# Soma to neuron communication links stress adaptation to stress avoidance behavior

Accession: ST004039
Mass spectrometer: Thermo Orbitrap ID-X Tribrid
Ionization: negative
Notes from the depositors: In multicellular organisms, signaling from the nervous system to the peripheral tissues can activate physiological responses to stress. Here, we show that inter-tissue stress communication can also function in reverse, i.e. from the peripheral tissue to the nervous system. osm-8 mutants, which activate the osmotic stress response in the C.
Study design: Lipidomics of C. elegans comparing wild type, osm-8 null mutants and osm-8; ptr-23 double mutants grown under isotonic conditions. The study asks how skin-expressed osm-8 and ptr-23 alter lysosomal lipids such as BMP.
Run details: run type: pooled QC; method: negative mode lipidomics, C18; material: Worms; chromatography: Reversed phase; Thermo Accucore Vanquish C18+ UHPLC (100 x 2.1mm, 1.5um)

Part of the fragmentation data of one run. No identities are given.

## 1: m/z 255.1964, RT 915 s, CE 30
ProductMz,I
97.0660,7
255.1972,100

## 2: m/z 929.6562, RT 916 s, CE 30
ProductMz,I
141.0168,100
153.1676,3
168.0435,11
205.1961,3
355.0438,3
429.1783,3
439.0605,3
540.6013,3
704.6990,3
773.6190,38
774.6261,9
795.5968,4

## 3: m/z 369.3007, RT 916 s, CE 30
ProductMz,I
59.0138,51
118.8861,27
307.9103,32
347.7769,30
347.9716,26
369.2979,100

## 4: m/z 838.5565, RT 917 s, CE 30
ProductMz,I
103.8526,3
267.2321,4
281.2484,100
281.2852,7
282.2528,5
295.2644,59
296.2659,4
299.1364,3
305.2477,6
389.8686,3
588.1750,3
756.5538,31
757.5527,6

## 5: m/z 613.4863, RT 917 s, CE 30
ProductMz,I
229.9588,65
397.9063,100
401.0497,75
430.8279,66
544.9711,69

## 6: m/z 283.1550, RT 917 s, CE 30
ProductMz,I
83.0504,56
283.1563,100

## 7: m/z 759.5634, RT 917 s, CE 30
ProductMz,I
87.0461,4
140.0117,8
196.0395,5
214.0151,4
281.2482,62
282.2521,100
283.2546,62
284.2587,19
295.2631,31
296.2676,62
297.2709,38
298.2747,9
325.1730,4
759.5655,17

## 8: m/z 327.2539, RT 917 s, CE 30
ProductMz,I
59.0138,41
249.7189,13
309.2438,22
327.2560,100

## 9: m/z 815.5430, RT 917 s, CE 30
ProductMz,I
100.9336,15
281.2493,100
282.2524,21
307.2638,91
308.2682,58
405.2772,20
406.2837,41
612.4123,14

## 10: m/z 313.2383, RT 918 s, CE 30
ProductMz,I
59.0139,100
91.0220,41
313.2403,71

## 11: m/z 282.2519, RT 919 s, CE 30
ProductMz,I
51.3946,6
96.6156,5
171.8555,7
282.2517,100

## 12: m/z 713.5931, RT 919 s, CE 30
ProductMz,I
79.1152,94
102.9409,98
149.5520,100
451.8694,94

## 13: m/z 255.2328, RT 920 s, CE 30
ProductMz,I
87.0086,1
255.2326,100

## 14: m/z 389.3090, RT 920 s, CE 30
ProductMz,I
59.0138,100
87.0087,6
113.0611,6
309.3268,6

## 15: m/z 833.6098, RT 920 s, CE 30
ProductMz,I
111.3339,4
130.2326,4
168.0433,42
324.4328,4
335.6317,4
773.6169,100
774.6187,15

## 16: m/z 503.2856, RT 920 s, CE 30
ProductMz,I
59.0140,100
73.8899,33
74.0696,39
159.8689,32

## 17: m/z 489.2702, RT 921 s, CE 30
ProductMz,I
59.0139,100
99.0453,55
176.1868,52
450.3238,51

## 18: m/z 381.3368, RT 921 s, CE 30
ProductMz,I
52.4161,12
64.7698,12
96.0698,12
114.2216,14
135.8469,11
140.2964,12
221.3927,13
381.3364,100

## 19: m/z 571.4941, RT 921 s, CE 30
ProductMz,I
61.9884,85
73.0293,32
87.0090,100
92.1207,28
97.0654,60
99.0454,47
113.0612,80
123.0814,28
125.0611,35
127.0399,41
139.0761,50
143.0711,36
229.7556,29
231.2825,33
307.7971,26

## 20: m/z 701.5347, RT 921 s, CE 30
ProductMz,I
78.0613,2
78.9591,3
158.1959,1
241.2173,16
242.9471,2
253.2173,69
254.2211,4
267.2328,46
268.2359,11
269.2401,4
281.2487,100
282.2531,5
420.2873,5
434.3011,3
438.2994,8
452.3152,3
466.3320,4
478.3238,2
596.1915,2

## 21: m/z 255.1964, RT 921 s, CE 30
ProductMz,I
87.0086,6
255.1975,100

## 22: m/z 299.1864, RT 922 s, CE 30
ProductMz,I
57.0346,29
59.0138,87
62.0084,30
87.0083,46
113.9919,32
281.2130,30
299.1884,100

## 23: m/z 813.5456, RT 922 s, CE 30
ProductMz,I
217.0691,36
267.2338,84
268.2352,90
281.2494,100
377.9150,39
385.3756,40
405.2798,61
463.0509,44

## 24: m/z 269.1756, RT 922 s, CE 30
ProductMz,I
53.9309,29
269.1765,100

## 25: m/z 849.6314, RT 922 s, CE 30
ProductMz,I
122.9849,3
168.0429,45
169.0468,7
170.0469,4
281.2477,2
282.2516,2
283.2613,3
284.2670,2
773.6217,5
774.6207,25
775.6238,100
776.6250,6

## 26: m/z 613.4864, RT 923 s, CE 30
ProductMz,I
86.9871,84
178.1586,85
210.9375,100

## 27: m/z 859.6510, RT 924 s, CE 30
ProductMz,I
101.2935,64
114.4376,76
232.6307,67
235.1459,67
281.2500,98
282.2524,100

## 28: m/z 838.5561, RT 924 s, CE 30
ProductMz,I
281.2491,100
282.2526,9
295.2642,51
756.5638,31

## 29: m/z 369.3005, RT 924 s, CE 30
ProductMz,I
59.0139,45
99.0093,25
334.2114,22
369.2980,100

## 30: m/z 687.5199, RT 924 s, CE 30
ProductMz,I
97.1998,100
169.4019,83
622.7274,90
659.5646,94
